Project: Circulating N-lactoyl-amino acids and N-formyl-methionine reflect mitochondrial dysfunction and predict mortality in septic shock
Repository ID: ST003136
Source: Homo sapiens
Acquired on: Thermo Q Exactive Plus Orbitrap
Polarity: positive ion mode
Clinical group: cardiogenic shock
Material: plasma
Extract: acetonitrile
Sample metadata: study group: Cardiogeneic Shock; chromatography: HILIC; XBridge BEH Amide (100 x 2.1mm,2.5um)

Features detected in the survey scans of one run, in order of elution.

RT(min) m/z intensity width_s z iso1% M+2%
4.97 220.118 8.8e4 5 - - -
4.97 245.097 7.6e4 6 - - -
4.97 157.975 6.1e4 17 - - -
4.97 146.980 3.8e4 14 - - -
4.99 206.136 5.9e5 6 - - -
4.99 196.023 5.0e5 7 - - -
4.99 185.960 2.3e5 6 - - -
4.99 202.541 2.0e5 6 - - -
4.99 205.724 2.0e5 6 - - -
4.99 350.049 1.6e5 6 - - -
4.99 441.997 1.2e5 5 - - -
5.01 936.951 9.5e5 6 1 26 -
5.01 160.034 8.9e5 5 - - -
5.01 84.081 7.0e5 5 - - -
5.01 246.095 6.4e5 5 - - -
5.01 230.152 6.0e5 6 - - -
5.01 958.933 4.7e5 5 - - -
5.01 168.063 3.1e5 4 - - -
5.01 252.115 2.2e5 5 - - -
5.01 316.982 1.8e5 6 - - -
5.03 917.906 7.3e5 9 1 24 -
5.03 167.031 4.3e5 9 - - -
5.03 249.037 1.5e5 7 - - -
5.05 140.068 7.4e5 8 - - -
5.05 231.134 6.2e5 5 - - -
5.05 204.030 4.8e5 7 - - -
5.05 115.392 4.7e5 7 - - -
5.05 195.074 4.5e5 5 - - -
5.05 162.112 4.1e5 6 - - -
5.05 203.040 4.1e5 16 - - -
5.05 200.035 3.5e5 5 - - -
5.05 359.124 3.3e5 24 - - -
5.05 408.074 2.8e5 6 - - -
5.05 98.060 2.7e5 8 - - -
5.05 430.161 2.0e5 25 - - -
5.05 208.094 1.8e5 6 - - -
5.05 433.237 1.8e5 7 - - -
5.05 322.157 1.7e5 11 - - -
5.05 288.087 1.7e5 10 - - -
5.05 501.198 1.5e5 18 - - -
5.05 150.000 1.5e5 8 - - -
5.05 386.124 1.2e5 9 - - -
5.05 845.872 1.1e5 8 - - -
5.05 93.761 9.5e4 7 - - -
5.05 201.483 9.0e4 14 - - -
5.05 457.161 7.5e4 13 - - -
5.05 71.072 6.1e4 6 - - -
5.05 189.031 6.1e4 12 - - -
5.07 395.156 4.6e5 12 - - -
5.07 116.755 4.6e5 8 - - -
5.07 157.097 4.2e5 8 - - -
5.07 158.081 3.9e5 7 - - -
5.07 124.043 3.1e5 6 - - -
5.07 108.048 2.6e5 6 - - -
5.07 136.022 2.0e5 117 - - -
5.07 227.064 1.8e5 5 - - -
5.07 219.047 1.8e5 6 - - -
5.07 224.113 1.7e5 20 - - -
5.07 300.175 1.5e5 15 - - -
5.07 71.062 1.0e5 8 - - -
5.07 330.098 8.6e4 10 - - -
5.07 74.024 5.8e4 9 - - -
5.09 145.097 9.0e5 6 - - -
5.09 136.076 8.5e5 13 - - -
5.09 221.063 5.4e5 16 - - -
5.09 178.053 4.5e5 9 - - -
5.09 177.087 3.2e5 6 - - -
5.09 227.083 2.3e5 9 - - -
5.09 188.071 2.2e5 15 - - -
5.09 249.096 2.1e5 15 - - -
5.09 174.124 1.8e5 7 - - -
5.09 217.118 1.8e5 15 - - -
5.09 218.092 1.7e5 9 - - -
5.09 98.035 1.7e5 6 - - -
5.09 236.016 1.3e5 8 - - -
5.09 103.050 1.3e5 16 - - -
5.09 388.132 1.2e5 14 - - -
5.09 204.640 9.5e4 9 - - -
5.11 397.122 8.7e5 16 - - -
5.11 165.055 7.9e5 12 - - -
5.11 194.048 7.7e5 13 1 11 -
5.11 116.028 7.7e5 12 - - -
5.11 118.122 6.4e5 9 - - -
5.11 567.277 4.8e5 5 - - -
5.11 895.924 3.4e5 10 - - -
5.11 116.082 3.3e5 8 - - -
5.11 123.044 3.2e5 10 - - -
5.11 390.105 2.9e5 16 - - -
5.11 245.150 2.7e5 17 - - -
5.11 643.380 2.7e5 5 - - -
5.11 174.087 2.5e5 17 - - -
5.11 396.126 2.4e5 16 - - -
5.11 119.049 2.3e5 10 - - -
5.11 205.097 2.3e5 15 - - -
5.11 359.135 1.4e5 9 - - -
5.11 116.107 1.3e5 12 - - -
5.11 220.021 1.1e5 10 - - -
5.11 418.131 1.0e5 6 - - -
5.11 239.999 9.8e4 9 - - -
5.11 89.035 9.0e4 13 - - -
5.11 174.957 6.9e4 9 - - -
5.11 572.235 5.4e4 34 - - -
5.13 648.335 6.9e5 6 1 33 -
5.13 86.060 4.8e5 6 - - -
5.13 626.353 4.4e5 5 - - -
5.13 119.016 4.4e5 10 - - -
5.13 150.077 4.3e5 6 - - -
5.13 117.078 3.1e5 9 - - -
5.13 169.059 2.9e5 6 - - -
5.13 160.060 2.7e5 9 - - -
5.13 220.118 2.7e5 6 - - -
5.13 95.060 2.4e5 6 - - -
5.13 114.055 2.3e5 21 - - -
5.13 178.071 1.9e5 9 - - -
5.13 196.082 1.5e5 9 - - -
5.13 133.032 1.5e5 10 - - -
5.13 240.095 1.5e5 5 - - -
5.13 283.116 1.2e5 3 - - -
5.13 504.206 1.1e5 6 - - -
5.13 88.039 1.0e5 12 - - -
5.15 204.087 7.0e5 7 - - -
5.15 147.076 4.5e5 16 - - -
5.15 221.113 3.1e5 5 - - -
5.15 186.076 2.4e5 6 - - -
5.15 138.055 2.3e5 6 - - -
5.15 126.055 2.2e5 8 - - -
5.15 288.040 1.7e5 5 - - -
5.15 201.087 1.1e5 7 - - -
5.15 206.060 1.1e5 13 - - -
5.15 176.038 1.1e5 12 - - -
5.15 112.050 9.6e4 13 - - -
5.15 100.039 6.9e4 17 - - -
5.15 76.039 6.0e4 7 - - -
5.17 150.058 5.1e5 14 - - -
5.17 102.045 4.4e5 10 - - -
5.17 166.086 3.9e5 16 - - -
5.17 84.044 2.3e5 22 - - -
5.17 203.085 1.6e5 10 - - -
5.17 123.055 1.5e5 8 - - -
5.17 115.050 1.4e5 9 - - -
5.17 149.043 1.2e5 6 - - -
5.17 176.092 1.0e5 15 - - -
5.17 96.044 9.5e4 9 - - -
5.17 133.061 9.1e4 12 - - -
5.17 95.049 7.3e4 10 - - -
5.17 115.039 7.1e4 5 - - -
5.17 115.087 6.2e4 13 - - -
5.19 318.131 9.4e5 5 - - -
5.19 97.028 9.4e5 8 1 7 -
5.19 89.042 8.8e5 10 - - -
5.19 127.039 8.7e5 10 - - -
5.19 163.060 7.2e5 10 - - -
5.19 151.070 6.6e5 9 1 11 -
5.19 114.091 5.1e5 23 - - -
5.19 168.096 4.1e5 12 - - -
5.19 203.061 3.9e5 10 - - -
5.19 111.055 3.8e5 14 - - -
5.19 144.066 3.8e5 10 - - -
5.19 130.050 3.2e5 17 - - -
5.19 365.105 3.1e5 10 - - -
5.19 109.029 3.1e5 9 - - -
5.19 203.113 3.0e5 9 - - -
5.19 133.059 2.8e5 9 - - -
5.19 169.080 2.7e5 9 - - -
5.19 238.074 2.4e5 5 - - -
5.19 360.150 2.3e5 5 - - -
5.19 366.170 2.1e5 5 - - -
5.19 371.125 2.0e5 10 - - -
5.19 386.146 1.8e5 9 - - -
5.19 246.145 1.8e5 5 - - -
5.19 99.044 1.7e5 10 - - -
5.19 392.166 1.7e5 9 - - -
5.19 185.103 1.5e5 9 - - -
5.19 115.049 1.4e5 7 - - -
5.19 187.079 1.1e5 15 - - -
5.19 81.034 1.0e5 8 - - -
5.19 334.093 1.0e5 9 - - -
5.19 86.032 9.9e4 9 - - -
5.19 184.133 9.8e4 6 - - -
5.19 150.086 8.7e4 12 - - -
5.19 104.060 7.8e4 6 - - -
5.19 377.145 7.2e4 7 - - -
5.19 206.122 5.8e4 6 - - -
5.19 158.027 5.7e4 7 - - -
5.20 317.056 6.8e5 12 - - -
5.20 174.113 4.8e5 6 - - -
5.20 209.084 3.2e5 15 - - -
5.20 239.106 2.4e5 10 - - -
5.20 120.081 2.1e5 16 - - -
5.20 203.069 1.7e5 14 - - -
5.20 254.088 1.4e5 6 - - -
5.20 337.142 1.3e5 15 - - -
5.20 413.225 1.2e5 3 - - -
5.20 519.101 1.1e5 9 - - -
5.20 408.179 1.1e5 10 - - -
5.20 398.125 7.6e4 12 - - -
5.20 371.215 7.3e4 5 - - -
5.20 109.060 7.3e4 7 - - -
5.20 209.092 7.1e4 8 - - -
5.20 87.055 5.3e4 13 - - -
